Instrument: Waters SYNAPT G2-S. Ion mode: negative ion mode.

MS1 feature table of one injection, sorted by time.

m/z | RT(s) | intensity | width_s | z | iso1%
328.904 | 521 | 5.0e2 | 105 | - | -
279.163 | 521 | 3.2e2 | 110 | - | -
192.929 | 524 | 5.8e2 | 100 | - | -
196.904 | 524 | 2.2e2 | 73 | - | -
266.151 | 529 | 4.8e2 | 100 | - | -
146.939 | 529 | 4.7e2 | 105 | - | -
298.248 | 529 | 3.5e2 | 45 | - | -
548.341 | 529 | 2.3e2 | 32 | - | -
312.172 | 533 | 2.1e2 | 37 | - | -
269.212 | 537 | 1.4e3 | 20 | - | -
305.176 | 537 | 7.0e2 | 17 | - | -
337.199 | 537 | 6.0e2 | 32 | - | -
177.903 | 541 | 5.2e2 | 90 | - | -
194.924 | 541 | 2.7e2 | 49 | - | -
330.898 | 541 | 2.7e2 | 28 | - | -
321.210 | 546 | 4.8e2 | 90 | - | -
407.187 | 553 | 1.0e3 | 35 | - | -
396.890 | 553 | 6.3e2 | 28 | - | -
107.050 | 553 | 2.6e2 | 60 | - | -
798.699 | 553 | 2.1e2 | 37 | - | -
421.226 | 553 | 2.0e2 | 56 | - | -
297.243 | 557 | 1.5e3 | 28 | - | -
154.947 | 557 | 4.4e2 | 37 | - | -
353.200 | 557 | 4.2e2 | 130 | - | -
176.896 | 557 | 3.6e2 | 53 | - | -
258.916 | 557 | 3.2e2 | 40 | - | -
104.954 | 561 | 5.3e2 | 28 | - | -
113.989 | 561 | 2.0e2 | 44 | - | -
114.934 | 566 | 1.3e3 | 101 | - | -
604.872 | 566 | 8.5e2 | 37 | - | -
494.821 | 566 | 6.2e2 | 88 | - | -
698.784 | 566 | 6.1e2 | 48 | - | -
190.929 | 566 | 5.5e2 | 32 | - | -
184.916 | 566 | 5.3e2 | 70 | - | -
394.890 | 566 | 5.3e2 | 28 | - | -
834.758 | 566 | 4.3e2 | 37 | - | -
368.797 | 566 | 4.3e2 | 45 | - | -
630.794 | 566 | 4.1e2 | 121 | - | -
326.903 | 566 | 4.0e2 | 113 | - | -
614.823 | 566 | 4.0e2 | 44 | - | -
484.793 | 566 | 3.5e2 | 53 | - | -
578.869 | 566 | 3.2e2 | 20 | - | -
343.874 | 566 | 3.1e2 | 20 | - | -
294.830 | 566 | 2.9e2 | 24 | - | -
348.818 | 566 | 2.9e2 | 45 | - | -
217.854 | 566 | 2.7e2 | 48 | - | -
470.894 | 566 | 2.4e2 | 25 | - | -
256.847 | 569 | 1.3e3 | 33 | - | -
187.007 | 569 | 1.3e3 | 77 | - | -
206.898 | 569 | 1.2e3 | 77 | - | -
410.861 | 569 | 1.0e3 | 28 | - | -
588.898 | 569 | 9.8e2 | 57 | - | -
118.927 | 569 | 9.0e2 | 178 | - | -
478.848 | 569 | 7.9e2 | 33 | - | -
672.859 | 569 | 7.8e2 | 25 | - | -
377.273 | 569 | 7.8e2 | 69 | 1 | 32
578.782 | 569 | 5.9e2 | 48 | - | -
782.742 | 569 | 5.3e2 | 28 | - | -
546.835 | 569 | 5.3e2 | 77 | - | -
656.885 | 569 | 5.2e2 | 35 | - | -
100.926 | 569 | 5.2e2 | 57 | - | -
824.808 | 569 | 5.1e2 | 37 | - | -
400.832 | 569 | 4.0e2 | 21 | - | -
264.855 | 569 | 3.7e2 | 33 | - | -
195.906 | 569 | 3.6e2 | 117 | - | -
636.817 | 569 | 3.6e2 | 32 | - | -
383.191 | 569 | 2.6e2 | 70 | - | -
317.953 | 569 | 2.4e2 | 37 | - | -
730.737 | 569 | 2.3e2 | 20 | - | -
830.678 | 569 | 2.2e2 | 37 | - | -
620.767 | 569 | 2.0e2 | 37 | - | -
199.851 | 574 | 6.6e2 | 41 | - | -
300.812 | 574 | 6.0e2 | 20 | - | -
272.884 | 574 | 5.2e2 | 17 | - | -
740.847 | 574 | 4.6e2 | 50 | - | -
384.770 | 574 | 3.6e2 | 33 | - | -
385.940 | 574 | 3.5e2 | 28 | - | -
416.806 | 574 | 3.0e2 | 45 | - | -
309.152 | 574 | 2.9e2 | 40 | - | -
646.767 | 574 | 2.8e2 | 32 | - | -
160.936 | 574 | 2.3e2 | 32 | - | -
443.302 | 574 | 2.3e2 | 20 | - | -
272.820 | 574 | 2.1e2 | 40 | - | -
342.874 | 578 | 1.5e3 | 57 | - | -
327.127 | 578 | 1.2e3 | 20 | - | -
426.835 | 578 | 7.7e2 | 28 | - | -
720.777 | 578 | 4.4e2 | 20 | - | -
307.824 | 578 | 3.8e2 | 20 | - | -
179.056 | 578 | 3.6e2 | 28 | - | -
427.181 | 581 | 7.4e2 | 15 | - | -
257.847 | 581 | 2.7e2 | 40 | - | -
468.819 | 581 | 2.0e2 | 32 | - | -
263.105 | 581 | 2.0e2 | 53 | - | -
307.161 | 586 | 2.4e2 | 25 | - | -
214.859 | 586 | 2.1e2 | 28 | - | -
171.946 | 586 | 1.6e2 | 40 | - | -
264.858 | 589 | 6.1e2 | 60 | - | -
376.903 | 589 | 2.6e2 | 40 | - | -
125.929 | 589 | 2.1e2 | 41 | - | -
222.841 | 594 | 1.5e3 | 77 | - | -
128.929 | 594 | 1.2e3 | 169 | - | -
374.811 | 594 | 7.7e2 | 23 | - | -
646.772 | 594 | 6.2e2 | 61 | - | -
442.807 | 594 | 5.7e2 | 81 | - | -
714.755 | 594 | 5.6e2 | 21 | - | -
730.728 | 594 | 3.6e2 | 28 | - | -
240.835 | 594 | 3.3e2 | 41 | - | -
196.870 | 594 | 2.9e2 | 25 | - | -
678.714 | 594 | 2.3e2 | 25 | - | -
306.824 | 598 | 1.3e3 | 44 | - | -
432.192 | 598 | 1.0e3 | 48 | - | -
358.847 | 598 | 8.1e2 | 57 | - | -
239.837 | 598 | 6.3e2 | 60 | - | -
290.859 | 598 | 5.4e2 | 48 | - | -
238.815 | 598 | 4.5e2 | 61 | - | -
377.275 | 598 | 4.2e2 | 33 | - | -
233.973 | 598 | 3.9e2 | 104 | - | -
223.841 | 598 | 3.3e2 | 93 | - | -
390.784 | 598 | 3.0e2 | 73 | - | -
322.798 | 598 | 3.0e2 | 52 | - | -
101.924 | 598 | 1.5e2 | 28 | - | -
236.842 | 602 | 4.5e2 | 20 | - | -
146.923 | 602 | 3.7e2 | 68 | - | -
830.664 | 602 | 3.6e2 | 71 | - | -
374.820 | 602 | 3.1e2 | 96 | - | -
284.841 | 602 | 3.1e2 | 80 | - | -
746.710 | 602 | 2.8e2 | 65 | - | -
568.755 | 602 | 2.7e2 | 28 | - | -
720.698 | 602 | 2.3e2 | 68 | - | -
512.876 | 602 | 1.9e2 | 43 | - | -
510.794 | 606 | 5.6e2 | 48 | - | -
244.976 | 606 | 2.9e2 | 73 | - | -
101.942 | 609 | 3.1e2 | 84 | - | -
201.859 | 614 | 7.6e2 | 101 | - | -
662.744 | 614 | 3.6e2 | 72 | - | -
183.013 | 614 | 3.0e2 | 89 | - | -
783.747 | 614 | 1.6e2 | 48 | - | -
815.699 | 614 | 1.6e2 | 32 | - | -
636.821 | 618 | 7.0e2 | 45 | - | -
433.186 | 618 | 5.4e2 | 28 | - | -
562.809 | 618 | 4.1e2 | 106 | - | -
798.717 | 618 | 4.0e2 | 80 | - | -
646.766 | 618 | 3.5e2 | 68 | - | -
313.837 | 618 | 3.4e2 | 45 | - | -
202.858 | 618 | 3.0e2 | 73 | - | -
748.788 | 618 | 2.5e2 | 48 | - | -
458.779 | 618 | 2.3e2 | 97 | - | -
146.939 | 618 | 2.2e2 | 32 | - | -
469.897 | 618 | 2.2e2 | 16 | - | -
101.934 | 622 | 1.2e3 | 172 | - | -
212.911 | 622 | 1.0e3 | 164 | - | -
145.924 | 622 | 1.0e3 | 36 | - | -
610.820 | 622 | 6.4e2 | 28 | - | -
730.816 | 622 | 4.0e2 | 56 | - | -
323.107 | 622 | 3.7e2 | 16 | - | -
778.746 | 622 | 2.8e2 | 40 | - | -
364.858 | 622 | 2.7e2 | 56 | - | -
726.722 | 622 | 2.6e2 | 32 | - | -
303.201 | 622 | 2.6e2 | 57 | - | -
724.876 | 622 | 1.8e2 | 28 | - | -
512.793 | 622 | 1.5e2 | 36 | - | -
406.852 | 626 | 3.8e2 | 48 | - | -
600.770 | 626 | 3.7e2 | 76 | - | -
365.141 | 626 | 3.2e2 | 45 | - | -
405.067 | 626 | 2.7e2 | 16 | - | -
730.734 | 626 | 2.7e2 | 28 | - | -
202.882 | 626 | 2.3e2 | 56 | - | -
137.892 | 626 | 2.1e2 | 84 | - | -
588.897 | 631 | 8.3e2 | 116 | - | -
312.836 | 631 | 8.1e2 | 53 | - | -
364.862 | 631 | 5.1e2 | 61 | - | -
198.865 | 631 | 4.1e2 | 101 | - | -
470.900 | 631 | 3.2e2 | 65 | - | -
778.725 | 631 | 2.6e2 | 20 | - | -
432.859 | 631 | 2.5e2 | 28 | - | -
826.800 | 631 | 2.1e2 | 28 | - | -
637.815 | 634 | 3.0e2 | 32 | - | -
134.866 | 634 | 2.1e2 | 56 | - | -
728.726 | 634 | 1.9e2 | 36 | - | -
584.800 | 638 | 8.0e2 | 60 | - | -
766.768 | 638 | 3.8e2 | 23 | - | -
184.864 | 638 | 3.3e2 | 104 | - | -
578.868 | 638 | 3.0e2 | 113 | - | -
294.182 | 638 | 2.1e2 | 36 | - | -
141.924 | 642 | 6.5e2 | 173 | - | -
720.768 | 642 | 4.4e2 | 43 | - | -
594.757 | 642 | 3.7e2 | 76 | - | -
364.870 | 642 | 2.4e2 | 40 | - | -
129.929 | 642 | 1.8e2 | 71 | - | -
348.887 | 646 | 8.6e2 | 61 | - | -
142.928 | 646 | 5.1e2 | 76 | - | -
385.939 | 646 | 3.7e2 | 56 | - | -
128.035 | 646 | 2.2e2 | 141 | - | -
114.934 | 651 | 5.0e2 | 20 | - | -
516.811 | 651 | 3.8e2 | 60 | - | -
830.762 | 651 | 2.8e2 | 25 | - | -
628.788 | 651 | 2.7e2 | 80 | - | -
670.771 | 651 | 2.3e2 | 41 | - | -
386.939 | 651 | 2.2e2 | 96 | - | -
784.746 | 651 | 1.8e2 | 16 | - | -
